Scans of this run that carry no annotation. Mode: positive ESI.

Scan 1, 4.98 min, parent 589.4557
125.1214 (int. 393); 151.1415 (int. 230); 153.1225 (int. 301); 157.1266 (int. 243); 171.1400 (int. 544); 227.1756 (int. 1000); 249.2061 (int. 270); 303.1912 (int. 251)
318.2386 (int. 275); 397.3105 (int. 283); 399.3394 (int. 249); 401.3088 (int. 293); 587.4752 (int. 338); 587.5081 (int. 317)

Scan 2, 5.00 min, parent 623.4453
123.1077 (int. 234); 126.1247 (int. 184); 171.1375 (int. 360); 209.1197 (int. 1000); 210.1225 (int. 304); 211.1376 (int. 473); 227.1780 (int. 213); 267.2125 (int. 258)
435.2913 (int. 581); 436.2872 (int. 356); 437.3015 (int. 661); 620.4985 (int. 221); 621.4542 (int. 321); 621.5236 (int. 412)

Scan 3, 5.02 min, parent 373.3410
211.2566 (int. 52); 212.2599 (int. 45); 268.3262 (int. 1000); 269.3282 (int. 178); 270.3309 (int. 34); 373.3418 (int. 438)

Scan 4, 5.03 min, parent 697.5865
105.0953 (int. 176); 163.1489 (int. 159); 173.1723 (int. 139); 183.1491 (int. 149); 184.1193 (int. 157); 227.1815 (int. 152); 327.2974 (int. 142); 509.4382 (int. 201)
525.3959 (int. 137); 537.4203 (int. 161); 695.5368 (int. 334); 695.5611 (int. 284); 695.5760 (int. 266); 697.5913 (int. 1000)

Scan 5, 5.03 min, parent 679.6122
124.0760 (int. 83); 125.1242 (int. 95); 159.1141 (int. 91); 165.1381 (int. 80); 173.1395 (int. 77); 184.1154 (int. 133); 191.1422 (int. 80); 235.1885 (int. 126)
261.2276 (int. 93); 455.3206 (int. 110); 677.5358 (int. 112); 677.5469 (int. 175); 677.5990 (int. 100); 679.6177 (int. 1000)

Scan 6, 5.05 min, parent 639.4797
149.1364 (int. 233); 171.1392 (int. 217); 211.1348 (int. 230); 225.1711 (int. 243); 227.1743 (int. 349); 275.2200 (int. 235); 305.2405 (int. 227); 334.2897 (int. 207)
381.2759 (int. 251); 461.3836 (int. 240); 625.4644 (int. 256); 637.4681 (int. 465); 637.5574 (int. 1000); 639.4846 (int. 840)

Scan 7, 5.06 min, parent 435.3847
121.0675 (int. 1000); 146.1197 (int. 411); 175.1901 (int. 597); 179.1153 (int. 473); 190.1551 (int. 442); 192.1540 (int. 752); 193.1636 (int. 426); 209.1648 (int. 442)
331.1375 (int. 426); 336.2705 (int. 442); 416.7319 (int. 411); 417.3646 (int. 519); 418.3742 (int. 426); 433.3586 (int. 736)

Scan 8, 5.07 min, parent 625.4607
93.0911 (int. 36); 107.1115 (int. 33); 117.0935 (int. 36); 125.1234 (int. 119); 211.1404 (int. 129); 212.1353 (int. 40); 227.1775 (int. 137); 251.1814 (int. 35)
415.3211 (int. 39); 437.3098 (int. 364); 438.3117 (int. 76); 623.4659 (int. 79); 623.5069 (int. 43); 625.4574 (int. 1000)

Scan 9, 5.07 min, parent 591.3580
94.0616 (int. 173); 122.0619 (int. 248); 137.0898 (int. 937); 163.1259 (int. 166); 175.1134 (int. 510); 176.1223 (int. 297); 189.1314 (int. 558); 203.1510 (int. 320)
205.0949 (int. 1000); 245.1889 (int. 199); 247.1145 (int. 432); 291.2613 (int. 203); 589.4685 (int. 327); 589.5191 (int. 196)

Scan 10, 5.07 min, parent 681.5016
109.0872 (int. 116); 121.1289 (int. 125); 195.1477 (int. 159); 267.1777 (int. 406); 337.3147 (int. 128); 437.3075 (int. 168); 493.3505 (int. 499); 565.4796 (int. 133)
678.5151 (int. 131); 678.6091 (int. 143); 679.5120 (int. 177); 679.6024 (int. 432); 679.6936 (int. 141); 681.4977 (int. 1000)

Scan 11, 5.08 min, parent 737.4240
123.1036 (int. 112); 137.0897 (int. 176); 144.1202 (int. 118); 171.1348 (int. 123); 177.0923 (int. 152); 184.1172 (int. 127); 227.1786 (int. 126); 367.2304 (int. 268)
427.3435 (int. 138); 437.2828 (int. 131); 577.4992 (int. 113); 735.5508 (int. 146); 735.6046 (int. 133); 737.4140 (int. 1000)

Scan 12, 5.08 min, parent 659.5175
109.1277 (int. 354); 125.1232 (int. 587); 171.1367 (int. 380); 177.1302 (int. 303); 225.0710 (int. 451); 227.1781 (int. 1000); 243.0811 (int. 365); 245.1802 (int. 428)
413.2117 (int. 314); 415.3206 (int. 354); 453.3430 (int. 454); 469.2507 (int. 421); 471.3659 (int. 451); 659.5244 (int. 561)

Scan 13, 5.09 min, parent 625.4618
107.1023 (int. 60); 125.1172 (int. 179); 153.1123 (int. 53); 171.1303 (int. 183); 193.1172 (int. 50); 211.1293 (int. 534); 227.1651 (int. 289); 228.1683 (int. 67)
249.1499 (int. 62); 415.3011 (int. 80); 437.2878 (int. 1000); 438.2910 (int. 342); 439.2975 (int. 79); 623.4904 (int. 58)

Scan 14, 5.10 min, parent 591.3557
122.0569 (int. 329); 137.0816 (int. 1000); 145.0920 (int. 283); 151.1008 (int. 257); 171.1068 (int. 269); 175.1031 (int. 432); 189.1219 (int. 410); 203.1420 (int. 257)
205.0828 (int. 353); 227.1653 (int. 391); 247.1009 (int. 410); 589.4323 (int. 309); 589.4680 (int. 566); 589.5062 (int. 278)

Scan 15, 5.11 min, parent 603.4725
125.1173 (int. 356); 153.1145 (int. 179); 171.1296 (int. 523); 189.1395 (int. 119); 227.1662 (int. 1000); 228.1692 (int. 176); 245.1794 (int. 212); 379.2736 (int. 172)
397.2888 (int. 288); 415.3022 (int. 601); 416.3055 (int. 307); 585.4278 (int. 210); 586.4225 (int. 119); 601.4691 (int. 224)

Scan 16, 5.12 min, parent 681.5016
181.1539 (int. 200); 184.1056 (int. 504); 211.1292 (int. 262); 227.1636 (int. 218); 267.1648 (int. 397); 305.1888 (int. 405); 437.2875 (int. 305); 493.3232 (int. 1000)
494.3201 (int. 260); 495.3271 (int. 220); 678.4890 (int. 301); 678.5325 (int. 208); 679.4811 (int. 278); 679.5544 (int. 357)

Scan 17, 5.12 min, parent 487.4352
121.1183 (int. 598); 135.1427 (int. 485); 145.0791 (int. 508); 149.1203 (int. 652); 187.1203 (int. 447); 249.2139 (int. 500); 289.1863 (int. 515); 304.2293 (int. 492)
335.2482 (int. 629); 337.2720 (int. 462); 445.3560 (int. 712); 446.3557 (int. 470); 470.3714 (int. 492); 485.3746 (int. 1000)

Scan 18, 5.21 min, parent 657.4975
125.1192 (int. 700); 133.1248 (int. 315); 153.1155 (int. 349); 171.1341 (int. 689); 189.1280 (int. 267); 197.1488 (int. 254); 227.1661 (int. 1000); 379.2627 (int. 260)
397.2877 (int. 443); 416.3040 (int. 361); 469.3271 (int. 473); 470.3312 (int. 272); 485.3673 (int. 247); 655.4711 (int. 349)

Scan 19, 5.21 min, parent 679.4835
131.1059 (int. 402); 153.1169 (int. 331); 184.1067 (int. 323); 211.1311 (int. 383); 241.2328 (int. 347); 337.1562 (int. 319); 361.2555 (int. 438); 365.2910 (int. 335)
367.2736 (int. 343); 437.2949 (int. 829); 475.4033 (int. 315); 491.3066 (int. 1000); 677.4337 (int. 395); 677.5286 (int. 869)

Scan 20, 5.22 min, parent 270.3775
91.0850 (int. 797); 95.1006 (int. 646); 116.0768 (int. 633); 143.1245 (int. 494); 145.1179 (int. 620); 146.1282 (int. 494); 156.1981 (int. 1000); 173.1253 (int. 658)
175.0380 (int. 557); 196.1356 (int. 532); 220.0116 (int. 519); 228.0176 (int. 532); 232.0197 (int. 583); 239.8234 (int. 557)

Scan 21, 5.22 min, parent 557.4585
97.1144 (int. 659); 123.1020 (int. 829); 131.1073 (int. 570); 165.1525 (int. 585); 173.1661 (int. 630); 225.1649 (int. 548); 227.1661 (int. 770); 345.2617 (int. 1000)
373.2743 (int. 652); 375.2682 (int. 578); 387.2898 (int. 615); 503.3819 (int. 607); 555.3616 (int. 681); 555.4200 (int. 874)

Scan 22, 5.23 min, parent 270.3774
78.9293 (int. 758); 96.0750 (int. 909); 116.0307 (int. 712); 117.0224 (int. 773); 148.0235 (int. 697); 169.1017 (int. 742); 170.0392 (int. 1000); 173.1443 (int. 803)
185.1257 (int. 773); 207.2208 (int. 712); 210.9706 (int. 712); 223.0121 (int. 758); 251.8961 (int. 727); 268.2435 (int. 849)

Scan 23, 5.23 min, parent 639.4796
107.1111 (int. 68); 121.1260 (int. 71); 125.1262 (int. 63); 139.1416 (int. 59); 149.0912 (int. 67); 211.1422 (int. 98); 227.1771 (int. 120); 437.3211 (int. 103)
438.3272 (int. 73); 451.3369 (int. 237); 452.3391 (int. 101); 637.4908 (int. 109); 637.5715 (int. 88); 639.4861 (int. 1000)

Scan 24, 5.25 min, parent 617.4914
121.1247 (int. 345); 125.1196 (int. 570); 171.1388 (int. 285); 185.1534 (int. 288); 191.1442 (int. 291); 227.1715 (int. 345); 249.2014 (int. 315); 265.1851 (int. 352)
289.2335 (int. 267); 333.2721 (int. 303); 429.3378 (int. 761); 443.3539 (int. 294); 615.4647 (int. 297); 617.4846 (int. 1000)

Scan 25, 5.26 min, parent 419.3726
131.1114 (int. 637); 133.0885 (int. 727); 161.1343 (int. 662); 177.1837 (int. 767); 193.1526 (int. 767); 195.1237 (int. 637); 203.1123 (int. 767); 273.2507 (int. 649)
298.1381 (int. 649); 324.1495 (int. 637); 324.7369 (int. 675); 387.3631 (int. 662); 401.3446 (int. 805); 416.3234 (int. 1000)

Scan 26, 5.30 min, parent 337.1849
105.0384 (int. 92); 105.0591 (int. 135); 118.1240 (int. 107); 119.1136 (int. 90); 145.1005 (int. 101); 148.0234 (int. 96); 149.1018 (int. 90); 158.1418 (int. 114)
161.0252 (int. 180); 161.1873 (int. 96); 163.0314 (int. 105); 179.1295 (int. 94); 222.1720 (int. 96); 337.1810 (int. 1000)

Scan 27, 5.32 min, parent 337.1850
105.0547 (int. 916); 105.0995 (int. 537); 143.1139 (int. 548); 148.0179 (int. 474); 149.0188 (int. 516); 149.0922 (int. 1000); 153.1668 (int. 474); 156.1295 (int. 484)
161.0289 (int. 484); 167.1487 (int. 516); 169.0178 (int. 590); 179.1100 (int. 474); 221.1195 (int. 548); 249.0958 (int. 537)

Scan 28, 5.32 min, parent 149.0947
76.9944 (int. 80); 82.9328 (int. 67); 85.9055 (int. 74); 98.0123 (int. 57); 102.9597 (int. 54); 104.9324 (int. 62); 105.0552 (int. 1000); 106.0609 (int. 118)
106.9609 (int. 49); 149.0908 (int. 250)

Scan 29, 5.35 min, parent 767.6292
109.1230 (int. 82); 125.1240 (int. 85); 211.1448 (int. 64); 227.1133 (int. 73); 227.1828 (int. 120); 293.2772 (int. 100); 353.3112 (int. 125); 354.3033 (int. 76)
421.3246 (int. 70); 437.3185 (int. 168); 579.4810 (int. 142); 580.4910 (int. 120); 765.6045 (int. 184); 767.6360 (int. 1000)

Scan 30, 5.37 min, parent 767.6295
125.1196 (int. 348); 127.1005 (int. 245); 163.1428 (int. 346); 205.1718 (int. 251); 211.1371 (int. 443); 227.1744 (int. 359); 293.2669 (int. 238); 335.2855 (int. 309)
353.2961 (int. 478); 437.3028 (int. 470); 438.2975 (int. 256); 579.4593 (int. 1000); 580.4722 (int. 594); 765.5936 (int. 356)

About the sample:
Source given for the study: LapTop
Instrument: maXis
Study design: 47 runs from 96-well plate positions, measured on a maXis instrument.
Dataset: LapTop v2
